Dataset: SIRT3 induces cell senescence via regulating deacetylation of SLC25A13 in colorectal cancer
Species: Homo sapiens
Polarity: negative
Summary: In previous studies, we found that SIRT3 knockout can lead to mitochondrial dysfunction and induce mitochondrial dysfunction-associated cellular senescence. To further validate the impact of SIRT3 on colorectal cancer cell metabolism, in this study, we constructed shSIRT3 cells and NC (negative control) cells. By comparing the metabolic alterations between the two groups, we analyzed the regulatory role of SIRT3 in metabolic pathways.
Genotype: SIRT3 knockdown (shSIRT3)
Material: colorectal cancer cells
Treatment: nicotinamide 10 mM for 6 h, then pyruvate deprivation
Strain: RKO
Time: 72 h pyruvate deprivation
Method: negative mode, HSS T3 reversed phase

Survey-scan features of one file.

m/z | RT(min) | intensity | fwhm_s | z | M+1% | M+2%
786.571 | 2.20 | 2.1e5 | 13 | - | - | -
126.018 | 2.20 | 1.7e5 | 23 | - | - | -
101.023 | 2.21 | 2.0e6 | 27 | - | - | -
195.809 | 2.21 | 1.7e6 | 9 | - | - | -
162.837 | 2.21 | 1.6e6 | 14 | - | - | -
160.840 | 2.21 | 1.6e6 | 20 | - | - | -
199.803 | 2.21 | 9.5e5 | 10 | - | - | -
207.835 | 2.21 | 6.1e5 | 18 | - | - | -
164.834 | 2.21 | 4.6e5 | 17 | - | - | -
122.892 | 2.21 | 4.2e5 | 22 | - | - | -
180.898 | 2.21 | 3.6e5 | 29 | - | - | -
201.801 | 2.21 | 3.5e5 | 6 | - | - | -
187.940 | 2.21 | 2.6e5 | 27 | - | - | -
307.855 | 2.21 | 2.5e5 | 17 | - | - | -
360.070 | 2.21 | 2.3e5 | 7 | - | - | -
309.855 | 2.21 | 1.7e5 | 8 | - | - | -
197.806 | 2.23 | 2.0e6 | 9 | - | - | -
127.013 | 2.23 | 1.8e6 | 18 | - | - | -
205.838 | 2.23 | 6.5e5 | 17 | - | - | -
189.856 | 2.23 | 4.7e5 | 14 | - | - | -
102.955 | 2.23 | 3.1e5 | 18 | - | - | -
213.888 | 2.23 | 3.0e5 | 23 | - | - | -
133.049 | 2.23 | 2.4e5 | 25 | - | - | -
222.829 | 2.23 | 2.1e5 | 10 | - | - | -
141.911 | 2.23 | 1.7e5 | 8 | - | - | -
141.018 | 2.25 | 2.4e5 | 9 | - | - | -
214.879 | 2.25 | 2.4e5 | 8 | - | - | -
194.923 | 2.25 | 2.1e5 | 21 | - | - | -
128.029 | 2.25 | 1.8e5 | 9 | - | - | -
78.957 | 2.26 | 1.7e6 | 14 | - | - | -
227.893 | 2.26 | 2.7e5 | 29 | - | - | -
548.094 | 2.26 | 2.4e5 | 17 | - | - | -
209.832 | 2.26 | 2.1e5 | 10 | - | - | -
363.033 | 2.26 | 2.0e5 | 9 | - | - | -
224.826 | 2.26 | 2.0e5 | 12 | - | - | -
159.877 | 2.26 | 1.9e5 | 8 | - | - | -
179.935 | 2.26 | 1.9e5 | 11 | - | - | -
221.901 | 2.28 | 3.5e5 | 17 | - | - | -
232.930 | 2.28 | 2.9e5 | 15 | - | - | -
697.966 | 2.28 | 2.6e5 | 57 | - | - | -
